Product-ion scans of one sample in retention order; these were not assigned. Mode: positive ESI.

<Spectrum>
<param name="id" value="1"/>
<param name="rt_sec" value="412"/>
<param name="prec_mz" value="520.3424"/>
<mz>123.040 125.001 158.101 166.087 174.135 184.075 206.161 211.160 324.081 341.991 357.172 366.899 414.840 467.470 481.254 491.178 498.526 520.338</mz>
<intensity>37 83 34 34 36 1000 36 51 34 36 46 37 51 44 61 41 36 357</intensity>
</Spectrum>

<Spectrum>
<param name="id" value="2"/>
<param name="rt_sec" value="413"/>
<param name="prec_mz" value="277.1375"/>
<mz>91.058 112.993 124.042 130.998 135.117 145.098 149.011 150.036 156.037 170.999 191.022 201.006 206.168 229.986 230.006 231.934 233.026 277.138</mz>
<intensity>71 71 83 205 65 101 113 95 576 77 65 83 83 131 92 104 77 1000</intensity>
</Spectrum>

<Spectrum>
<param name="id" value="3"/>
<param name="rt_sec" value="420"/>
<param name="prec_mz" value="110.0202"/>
<mz>87.004 88.004 95.009 96.011 97.014 98.016 99.012 105.016</mz>
<intensity>1000 136 114 533 191 125 298 103</intensity>
</Spectrum>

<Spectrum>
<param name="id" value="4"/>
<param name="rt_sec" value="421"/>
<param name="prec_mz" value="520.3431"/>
<mz>86.097 104.109 109.063 184.075 249.929 384.149 394.895 428.144 440.424 453.961 457.021 472.121 473.135 478.949 499.509 507.498 517.117 520.341</mz>
<intensity>122 358 114 825 110 114 102 102 102 150 130 102 175 102 102 281 142 1000</intensity>
</Spectrum>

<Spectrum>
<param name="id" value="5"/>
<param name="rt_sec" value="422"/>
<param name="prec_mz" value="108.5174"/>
<mz>77.004 85.009 87.004 89.939 90.902 92.048 95.036 96.010 99.012 99.096 104.018</mz>
<intensity>303 252 1000 293 283 273 586 596 293 162 303</intensity>
</Spectrum>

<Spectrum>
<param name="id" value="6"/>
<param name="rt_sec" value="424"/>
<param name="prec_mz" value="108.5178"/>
<mz>77.998 86.003 87.004 96.011</mz>
<intensity>279 324 1000 288</intensity>
</Spectrum>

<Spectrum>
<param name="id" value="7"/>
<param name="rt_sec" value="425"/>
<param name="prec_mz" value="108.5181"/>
<mz>78.001 87.007 96.009 98.015 99.014 105.017</mz>
<intensity>428 357 1000 405 417 274</intensity>
</Spectrum>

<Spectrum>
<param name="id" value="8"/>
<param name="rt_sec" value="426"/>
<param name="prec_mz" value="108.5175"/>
<mz>87.003 95.011 96.008 98.013 98.859 99.012 105.018</mz>
<intensity>1000 554 973 303 214 598 196</intensity>
</Spectrum>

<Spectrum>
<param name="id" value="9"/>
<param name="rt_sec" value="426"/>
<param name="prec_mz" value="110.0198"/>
<mz>87.004 96.010 97.008 97.030 99.015 105.011 110.020</mz>
<intensity>782 1000 253 153 100 144 144</intensity>
</Spectrum>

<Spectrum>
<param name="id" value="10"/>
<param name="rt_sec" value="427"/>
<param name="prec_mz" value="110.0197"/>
<mz>83.051 86.007 87.005 88.008 90.949 96.011 97.030 98.012 99.010 105.013 107.015 110.018</mz>
<intensity>169 230 1000 135 115 878 243 230 162 182 365 304</intensity>
</Spectrum>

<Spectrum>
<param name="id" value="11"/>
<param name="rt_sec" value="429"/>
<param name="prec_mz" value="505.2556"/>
<mz>80.042 135.120 149.131 176.988 177.057 194.969 195.003 221.147 272.165 311.264 328.797 334.239 337.890 350.918 458.130 463.050 477.188 505.257</mz>
<intensity>86 113 79 79 105 105 932 86 86 297 94 71 90 124 83 83 105 1000</intensity>
</Spectrum>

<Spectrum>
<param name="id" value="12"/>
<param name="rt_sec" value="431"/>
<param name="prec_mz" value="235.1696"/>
<mz>105.032 162.998 179.034 179.113 199.153 211.926 231.922 235.171</mz>
<intensity>63 90 87 221 54 90 84 1000</intensity>
</Spectrum>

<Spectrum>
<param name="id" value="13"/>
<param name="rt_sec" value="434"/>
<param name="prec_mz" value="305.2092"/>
<mz>133.104 149.134 158.963 162.095 176.896 264.933 272.107 276.886 276.982 281.093 297.173 298.911 305.211</mz>
<intensity>80 135 72 127 72 173 93 72 110 63 55 76 1000</intensity>
</Spectrum>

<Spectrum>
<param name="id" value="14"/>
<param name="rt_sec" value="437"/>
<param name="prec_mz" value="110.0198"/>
<mz>86.008 87.004 88.001 90.901 96.009 97.008 99.016 108.018 110.020</mz>
<intensity>157 1000 390 113 786 403 151 176 214</intensity>
</Spectrum>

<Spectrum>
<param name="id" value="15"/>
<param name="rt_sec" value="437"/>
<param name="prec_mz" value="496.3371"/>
<mz>86.089 104.107 105.112 124.999 184.075 188.053 258.112 300.831 313.271 358.948 397.835 476.741 477.417 478.339 478.929 482.379 488.326 496.342</mz>
<intensity>44 303 39 98 777 45 48 46 100 46 38 38 44 115 52 38 44 1000</intensity>
</Spectrum>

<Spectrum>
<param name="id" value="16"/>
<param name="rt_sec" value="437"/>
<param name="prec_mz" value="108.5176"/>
<mz>86.007 87.000 95.012 96.010 97.014 98.016 99.011 102.960 105.011</mz>
<intensity>156 325 779 1000 390 403 377 286 338</intensity>
</Spectrum>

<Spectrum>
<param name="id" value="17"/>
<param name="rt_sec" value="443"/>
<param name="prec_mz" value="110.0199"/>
<mz>82.994 87.004 87.074 88.005 88.024 90.940 96.010 96.033 96.091 97.010 98.013 98.063 99.013 99.950 105.016 105.118 107.995 108.026</mz>
<intensity>139 813 172 139 163 91 1000 134 91 153 215 100 818 120 124 177 153 263</intensity>
</Spectrum>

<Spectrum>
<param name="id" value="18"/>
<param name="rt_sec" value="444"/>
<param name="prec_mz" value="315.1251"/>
<mz>81.067 134.063 135.114 148.078 149.060 150.061 151.148 156.044 163.042 179.017 210.924 222.940 237.122 239.025 247.105 266.121 299.010 313.296</mz>
<intensity>110 94 114 122 1000 145 82 102 157 78 141 94 102 86 78 110 98 106</intensity>
</Spectrum>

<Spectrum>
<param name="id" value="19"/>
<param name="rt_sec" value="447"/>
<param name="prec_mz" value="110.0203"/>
<mz>87.004 88.024 90.102 95.012 96.009 97.009 97.027 98.010 98.986 99.009 100.010 106.013 107.027 108.019</mz>
<intensity>1000 122 63 221 424 207 133 107 63 111 89 125 196 140</intensity>
</Spectrum>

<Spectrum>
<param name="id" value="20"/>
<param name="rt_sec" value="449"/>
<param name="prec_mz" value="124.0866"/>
<mz>116.964 124.088</mz>
<intensity>49 1000</intensity>
</Spectrum>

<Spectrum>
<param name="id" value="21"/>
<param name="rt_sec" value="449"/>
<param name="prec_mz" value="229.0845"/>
<mz>97.105 127.110 145.929 148.047 163.968 175.039 175.110 176.042 186.953 187.039 189.050 195.969 200.129 229.085</mz>
<intensity>54 42 34 27 100 136 45 46 27 76 16 48 33 1000</intensity>
</Spectrum>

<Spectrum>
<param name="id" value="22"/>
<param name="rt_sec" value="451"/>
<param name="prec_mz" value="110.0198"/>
<mz>78.000 87.003 88.024 90.901 90.943 96.010 97.013 97.029 98.008 99.014 100.011 105.014 106.014 107.004</mz>
<intensity>69 1000 92 55 75 532 218 184 78 98 112 241 92 95</intensity>
</Spectrum>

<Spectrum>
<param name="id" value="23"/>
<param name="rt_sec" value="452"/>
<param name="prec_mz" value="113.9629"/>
<mz>90.949 108.959 110.958 113.960</mz>
<intensity>337 196 98 1000</intensity>
</Spectrum>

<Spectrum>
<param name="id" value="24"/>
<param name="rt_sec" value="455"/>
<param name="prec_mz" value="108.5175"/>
<mz>85.010 87.004 95.010 96.009 98.013 105.014</mz>
<intensity>202 1000 248 514 312 239</intensity>
</Spectrum>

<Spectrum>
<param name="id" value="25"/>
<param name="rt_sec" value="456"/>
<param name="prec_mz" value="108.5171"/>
<mz>87.004 95.010 96.011 96.073 98.019 105.025</mz>
<intensity>1000 194 705 115 273 324</intensity>
</Spectrum>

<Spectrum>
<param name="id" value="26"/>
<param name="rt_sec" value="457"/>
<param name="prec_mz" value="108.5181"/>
<mz>85.998 87.004 95.008 95.034 96.009</mz>
<intensity>154 1000 122 136 516</intensity>
</Spectrum>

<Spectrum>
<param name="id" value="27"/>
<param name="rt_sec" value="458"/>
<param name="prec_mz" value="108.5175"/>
<mz>78.001 86.005 87.004 89.939 90.948 94.963 96.010 98.014</mz>
<intensity>226 217 1000 174 165 287 478 183</intensity>
</Spectrum>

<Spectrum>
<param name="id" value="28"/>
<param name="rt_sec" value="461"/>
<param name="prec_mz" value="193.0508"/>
<mz>83.022 107.950 133.027 135.044 135.120 137.059 138.064 149.062 169.945 178.026 193.048</mz>
<intensity>52 76 215 170 102 55 71 58 152 42 1000</intensity>
</Spectrum>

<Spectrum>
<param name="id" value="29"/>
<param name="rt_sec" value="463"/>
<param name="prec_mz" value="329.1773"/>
<mz>83.013 107.084 149.061 177.004 178.026 179.031 190.867 193.010 193.050 194.058 207.914 237.007 255.910 256.164 259.209 263.974 283.841 327.157</mz>
<intensity>82 57 120 79 109 57 60 145 1000 131 63 66 60 63 60 68 74 90</intensity>
</Spectrum>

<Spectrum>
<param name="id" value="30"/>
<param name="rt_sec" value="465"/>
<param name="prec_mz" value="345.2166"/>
<mz>105.035 120.968 133.063 135.005 138.979 170.914 193.929 202.840 233.095 234.092 238.913 281.242 285.910 297.834 307.225 325.855 328.257 345.212</mz>
<intensity>80 205 57 54 74 60 51 54 324 128 51 48 86 65 54 104 71 1000</intensity>
</Spectrum>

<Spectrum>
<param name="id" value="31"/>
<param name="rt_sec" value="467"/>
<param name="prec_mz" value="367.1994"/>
<mz>98.967 98.983 124.937 211.106 220.935 241.080 254.997 274.092 275.159 285.213 289.179 319.020 321.109 345.196 357.269 365.122 365.148</mz>
<intensity>195 1000 195 187 211 236 260 284 163 130 114 130 138 130 155 350 374</intensity>
</Spectrum>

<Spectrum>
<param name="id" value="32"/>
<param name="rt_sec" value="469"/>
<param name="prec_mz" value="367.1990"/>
<mz>98.984 124.936 147.114 211.107 230.872 253.004 255.051 264.866 275.156 282.054 293.155 319.072 323.063 349.233 361.166 362.017 365.135 367.195</mz>
<intensity>331 104 59 61 76 59 66 69 89 69 56 107 86 71 79 76 326 1000</intensity>
</Spectrum>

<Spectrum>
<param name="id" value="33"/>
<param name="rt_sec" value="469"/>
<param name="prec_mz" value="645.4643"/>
<mz>98.984 113.113 113.134 116.988 133.098 140.011 153.127 163.036 211.103 255.074 317.041 323.233 326.153 393.442 518.965 579.374 607.027 640.416</mz>
<intensity>1000 64 238 83 60 60 130 91 106 64 55 132 70 55 62 85 60 55</intensity>
</Spectrum>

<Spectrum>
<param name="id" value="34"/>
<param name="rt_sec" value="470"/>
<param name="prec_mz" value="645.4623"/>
<mz>89.060 98.983 113.131 177.111 210.109 211.108 260.098 320.257 323.198 323.233 323.260 324.922 349.921 367.194 489.903 528.870 565.243 645.468</mz>
<intensity>59 1000 164 70 57 234 61 59 66 258 84 51 64 78 59 61 57 78</intensity>
</Spectrum>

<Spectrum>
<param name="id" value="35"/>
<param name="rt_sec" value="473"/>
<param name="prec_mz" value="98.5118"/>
<mz>87.003 96.009</mz>
<intensity>1000 527</intensity>
</Spectrum>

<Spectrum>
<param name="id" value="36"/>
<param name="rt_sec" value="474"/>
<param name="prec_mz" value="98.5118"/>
<mz>87.005 96.010</mz>
<intensity>549 1000</intensity>
</Spectrum>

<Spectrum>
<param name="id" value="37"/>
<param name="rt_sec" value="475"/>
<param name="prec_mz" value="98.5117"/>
<mz>80.970 87.004 96.011</mz>
<intensity>314 1000 752</intensity>
</Spectrum>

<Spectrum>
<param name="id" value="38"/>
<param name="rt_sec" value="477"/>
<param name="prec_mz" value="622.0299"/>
<mz>245.935 246.922 247.930 285.954 287.946 349.964 350.236 351.962 393.974 413.975 415.969 476.006 477.977 540.002 541.020 583.283 599.082 622.026</mz>
<intensity>89 40 117 42 38 60 42 46 82 46 42 40 96 109 45 39 48 1000</intensity>
</Spectrum>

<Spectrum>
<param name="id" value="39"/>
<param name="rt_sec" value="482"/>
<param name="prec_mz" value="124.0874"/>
<mz>109.036 113.965 124.087</mz>
<intensity>94 61 1000</intensity>
</Spectrum>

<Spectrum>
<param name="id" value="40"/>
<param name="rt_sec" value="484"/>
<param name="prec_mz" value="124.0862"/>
<mz>82.024 107.061 113.963 124.087</mz>
<intensity>65 34 110 1000</intensity>
</Spectrum>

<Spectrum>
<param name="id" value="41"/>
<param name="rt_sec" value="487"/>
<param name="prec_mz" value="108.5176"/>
<mz>86.006 87.005 88.941 96.011 99.014 105.015</mz>
<intensity>514 811 189 1000 252 261</intensity>
</Spectrum>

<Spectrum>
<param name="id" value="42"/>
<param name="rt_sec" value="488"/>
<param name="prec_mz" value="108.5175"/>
<mz>87.004 94.014 95.973 96.010 96.129 98.015</mz>
<intensity>1000 188 210 543 87 348</intensity>
</Spectrum>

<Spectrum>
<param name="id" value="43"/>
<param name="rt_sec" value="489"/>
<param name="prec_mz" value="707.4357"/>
<mz>193.122 211.132 285.181 335.231 335.261 338.107 391.105 406.282 423.276 428.976 429.213 506.366 527.362 528.374 545.387 546.391 689.417 707.434</mz>
<intensity>155 805 220 160 275 160 160 175 170 170 250 180 165 325 1000 260 285 200</intensity>
</Spectrum>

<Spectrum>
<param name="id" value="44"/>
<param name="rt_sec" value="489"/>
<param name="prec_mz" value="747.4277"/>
<mz>133.082 158.916 189.081 297.074 335.266 336.262 337.261 347.065 402.096 427.180 462.217 519.274 547.389 555.848 643.202 673.804 745.563 747.437</mz>
<intensity>79 76 56 56 62 62 71 73 73 68 56 119 85 59 65 73 62 1000</intensity>
</Spectrum>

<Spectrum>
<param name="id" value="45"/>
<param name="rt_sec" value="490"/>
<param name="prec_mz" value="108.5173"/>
<mz>86.007 95.012 96.008</mz>
<intensity>252 293 1000</intensity>
</Spectrum>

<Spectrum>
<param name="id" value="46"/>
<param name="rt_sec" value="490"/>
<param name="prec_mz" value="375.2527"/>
<mz>239.090 265.047 267.035 275.105 289.147 294.116 301.158 314.887 320.197 328.930 331.213 340.975 346.935 352.135 358.877 365.800 373.180 375.251</mz>
<intensity>49 76 53 72 76 102 86 46 46 39 99 76 105 112 66 53 56 1000</intensity>
</Spectrum>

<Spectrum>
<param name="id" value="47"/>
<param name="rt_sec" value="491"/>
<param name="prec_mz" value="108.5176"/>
<mz>86.005 87.004 88.005 95.013 96.009 97.018 105.016</mz>
<intensity>271 1000 248 263 556 271 421</intensity>
</Spectrum>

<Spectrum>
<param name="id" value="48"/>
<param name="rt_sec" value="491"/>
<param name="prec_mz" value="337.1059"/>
<mz>107.087 139.889 151.107 182.012 188.915 216.858 224.065 230.087 249.035 284.918 297.007 297.171 303.932 305.019 326.915 335.222 337.108</mz>
<intensity>37 49 112 51 44 47 56 98 42 53 42 44 114 53 42 56 1000</intensity>
</Spectrum>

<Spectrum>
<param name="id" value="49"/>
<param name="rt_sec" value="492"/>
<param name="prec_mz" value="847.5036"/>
<mz>193.122 211.132 229.141 267.156 285.169 313.273 314.271 394.844 429.203 505.405 522.505 523.333 523.400 524.399 667.443 668.452 699.418 808.031</mz>
<intensity>172 375 122 242 206 764 114 117 183 217 108 164 1000 125 333 206 136 125</intensity>
</Spectrum>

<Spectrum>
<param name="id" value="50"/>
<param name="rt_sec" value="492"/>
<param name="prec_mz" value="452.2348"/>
<mz>171.074 180.087 224.084 233.033 243.086 267.088 285.101 286.101 287.077 287.101 303.113 314.294 323.115 324.117 354.181 359.107 371.697 452.234</mz>
<intensity>125 113 94 100 213 154 376 144 94 125 169 144 100 395 97 157 110 1000</intensity>
</Spectrum>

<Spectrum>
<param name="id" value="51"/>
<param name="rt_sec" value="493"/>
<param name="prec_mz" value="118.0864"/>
<mz>76.935 82.013 113.962 118.084</mz>
<intensity>101 77 89 1000</intensity>
</Spectrum>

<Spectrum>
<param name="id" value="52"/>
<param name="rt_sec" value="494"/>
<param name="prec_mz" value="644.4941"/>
<mz>89.054 90.064 132.076 133.085 134.084 137.136 238.998 252.133 377.312 393.037 459.282 460.276 497.757 550.160 641.250 641.420 642.581 644.494</mz>
<intensity>122 86 113 146 95 77 71 92 77 77 185 122 77 83 74 95 95 1000</intensity>
</Spectrum>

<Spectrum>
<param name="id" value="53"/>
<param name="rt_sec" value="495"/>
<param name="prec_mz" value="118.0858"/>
<mz>96.992 118.086</mz>
<intensity>61 1000</intensity>
</Spectrum>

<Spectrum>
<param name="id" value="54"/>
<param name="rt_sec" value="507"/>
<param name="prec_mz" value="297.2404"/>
<mz>100.116 163.039 189.999 192.058 203.971 204.934 237.193 240.141 243.910 247.910 250.942 252.282 254.242 254.273 297.238</mz>
<intensity>87 127 62 62 65 53 102 59 56 65 50 81 93 93 1000</intensity>
</Spectrum>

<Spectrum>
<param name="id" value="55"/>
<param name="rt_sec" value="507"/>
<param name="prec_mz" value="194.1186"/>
<mz>130.988 136.085 152.083 152.951 161.043 171.013 184.174 194.117</mz>
<intensity>92 87 101 101 165 165 96 1000</intensity>
</Spectrum>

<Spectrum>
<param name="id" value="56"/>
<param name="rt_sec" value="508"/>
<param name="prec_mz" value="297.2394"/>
<mz>84.960 123.120 127.074 128.106 157.010 163.037 195.934 203.000 231.913 250.925 253.206 254.235 254.283 255.884 274.890 275.270 279.081 297.241</mz>
<intensity>102 102 74 164 74 365 74 115 148 115 86 98 131 86 135 74 94 1000</intensity>
</Spectrum>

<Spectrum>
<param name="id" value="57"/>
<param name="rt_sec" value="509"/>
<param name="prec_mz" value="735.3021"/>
<mz>81.071 165.054 200.070 241.068 287.073 299.159 371.079 372.084 389.081 401.124 402.123 419.087 419.134 420.143 449.228 699.284 717.302 718.310</mz>
<intensity>67 84 79 92 80 80 83 79 154 1000 299 147 887 351 262 96 93 92</intensity>
</Spectrum>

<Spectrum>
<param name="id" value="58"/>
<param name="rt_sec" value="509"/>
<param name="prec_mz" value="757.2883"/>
<mz>288.919 295.068 306.930 335.250 390.242 394.021 402.118 411.061 419.136 420.141 426.103 441.104 601.347 604.330 621.170 713.946 753.877 757.287</mz>
<intensity>85 96 87 87 85 90 362 187 303 102 111 87 76 87 122 87 79 1000</intensity>
</Spectrum>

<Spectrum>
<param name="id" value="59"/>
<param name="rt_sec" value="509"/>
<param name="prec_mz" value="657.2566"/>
<mz>401.818 441.192 454.159 457.167 468.181 469.199 470.189 471.178 481.156 509.185 569.232 570.241 575.419 597.151 597.235 598.236 599.227 657.259</mz>
<intensity>112 297 138 112 115 175 171 119 271 123 164 134 141 130 1000 416 282 862</intensity>
</Spectrum>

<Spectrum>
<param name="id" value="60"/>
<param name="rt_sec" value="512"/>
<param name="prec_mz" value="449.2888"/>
<mz>119.088 133.069 136.115 143.073 205.122 218.955 244.081 245.109 283.119 285.104 285.127 297.133 311.153 337.178 385.185 387.155 413.271 447.049</mz>
<intensity>790 711 711 790 974 790 711 684 764 632 764 868 1000 842 658 974 684 632</intensity>
</Spectrum>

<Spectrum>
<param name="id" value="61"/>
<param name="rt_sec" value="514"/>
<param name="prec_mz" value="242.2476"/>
<mz>109.923 116.979 143.002 159.043 161.968 162.907 175.109 189.050 196.969 197.002 220.935 238.859 242.249</mz>
<intensity>59 51 100 46 49 49 73 51 81 51 46 68 1000</intensity>
</Spectrum>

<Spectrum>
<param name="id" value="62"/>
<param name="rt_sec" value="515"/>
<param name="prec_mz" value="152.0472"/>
<mz>151.094 151.938 152.048</mz>
<intensity>65 162 1000</intensity>
</Spectrum>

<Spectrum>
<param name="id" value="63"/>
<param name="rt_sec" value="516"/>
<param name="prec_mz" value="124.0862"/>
<mz>83.061 84.961 115.964 117.953 124.087</mz>
<intensity>164 37 54 58 1000</intensity>
</Spectrum>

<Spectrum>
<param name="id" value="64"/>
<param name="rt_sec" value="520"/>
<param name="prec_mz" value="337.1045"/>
<mz>81.070 83.084 96.051 107.087 119.049 137.133 147.043 154.124 159.043 166.938 168.869 169.014 172.843 196.976 203.033 204.035 240.021 337.104</mz>
<intensity>73 40 39 31 44 32 150 31 76 42 34 34 31 40 1000 82 35 593</intensity>
</Spectrum>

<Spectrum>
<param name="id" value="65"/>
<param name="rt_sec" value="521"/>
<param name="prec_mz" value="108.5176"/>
<mz>78.000 87.005 96.008 98.012 107.016</mz>
<intensity>320 744 1000 432 456</intensity>
</Spectrum>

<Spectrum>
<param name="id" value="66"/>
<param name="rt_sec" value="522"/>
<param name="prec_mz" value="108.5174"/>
<mz>85.996 87.004 96.009 99.013</mz>
<intensity>173 603 1000 107</intensity>
</Spectrum>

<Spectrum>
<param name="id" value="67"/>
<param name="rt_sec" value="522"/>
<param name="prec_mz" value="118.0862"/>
<mz>76.926 118.085</mz>
<intensity>117 1000</intensity>
</Spectrum>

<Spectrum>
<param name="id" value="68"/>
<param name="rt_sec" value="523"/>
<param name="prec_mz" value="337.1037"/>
<mz>111.120 124.085 147.046 199.000 203.036 204.036 213.001 213.777 247.940 266.830 294.911 308.924 314.880 319.301 320.122 334.908 335.255 337.105</mz>
<intensity>92 89 61 70 587 119 55 92 86 64 58 83 104 92 122 73 128 1000</intensity>
</Spectrum>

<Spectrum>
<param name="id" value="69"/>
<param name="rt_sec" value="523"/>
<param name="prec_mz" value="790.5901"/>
<mz>89.061 90.063 131.069 133.085 134.094 153.122 175.099 177.108 238.967 265.163 335.253 337.099 338.108 591.352 637.312 680.792 742.688 790.594</mz>
<intensity>212 116 96 134 178 86 113 127 92 116 96 130 89 178 127 144 96 1000</intensity>
</Spectrum>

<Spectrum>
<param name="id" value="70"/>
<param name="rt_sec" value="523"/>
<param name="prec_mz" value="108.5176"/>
<mz>87.005 96.010 98.008 105.013 106.016</mz>
<intensity>1000 816 357 398 347</intensity>
</Spectrum>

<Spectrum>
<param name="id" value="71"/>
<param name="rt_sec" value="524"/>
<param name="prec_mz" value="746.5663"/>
<mz>87.047 88.961 89.059 90.057 118.931 133.085 134.092 145.014 177.124 195.052 221.135 407.890 415.208 428.654 428.904 508.902 563.403 746.560</mz>
<intensity>53 53 279 62 45 217 53 53 89 51 87 51 47 47 47 47 47 1000</intensity>
</Spectrum>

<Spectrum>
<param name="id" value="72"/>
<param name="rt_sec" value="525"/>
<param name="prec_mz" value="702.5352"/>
<mz>89.059 90.062 133.085 177.108 178.116 184.088 255.047 302.249 503.308 517.285 521.394 543.697 596.142 609.263 686.517 690.150 699.427 702.535</mz>
<intensity>142 23 164 135 23 23 27 32 154 48 27 23 30 23 29 23 56 1000</intensity>
</Spectrum>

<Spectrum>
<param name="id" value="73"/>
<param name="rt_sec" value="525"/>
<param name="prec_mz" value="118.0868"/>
<mz>101.055 108.022 112.955 118.085</mz>
<intensity>98 105 91 1000</intensity>
</Spectrum>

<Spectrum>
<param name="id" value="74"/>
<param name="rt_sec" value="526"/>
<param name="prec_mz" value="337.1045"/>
<mz>81.072 131.004 178.124 185.025 193.023 204.031 222.097 227.083 258.862 273.878 295.860 296.314 299.231 301.297 308.894 315.948 326.930 337.103</mz>
<intensity>114 71 66 92 55 53 46 76 57 43 48 50 53 73 71 53 82 1000</intensity>
</Spectrum>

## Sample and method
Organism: Citrus sinensis
MS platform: maXis 4G
Preparation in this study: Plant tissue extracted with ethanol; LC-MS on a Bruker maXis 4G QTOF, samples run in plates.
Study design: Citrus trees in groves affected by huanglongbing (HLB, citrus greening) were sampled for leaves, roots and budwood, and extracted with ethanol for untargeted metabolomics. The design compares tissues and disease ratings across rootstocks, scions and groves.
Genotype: rootstock: 897 (Cleo x Flying Dragon Trifoliate)
Strain: Ruby Red
Health: Non-Survivor
Hlb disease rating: 1
Material: Leaf
Study: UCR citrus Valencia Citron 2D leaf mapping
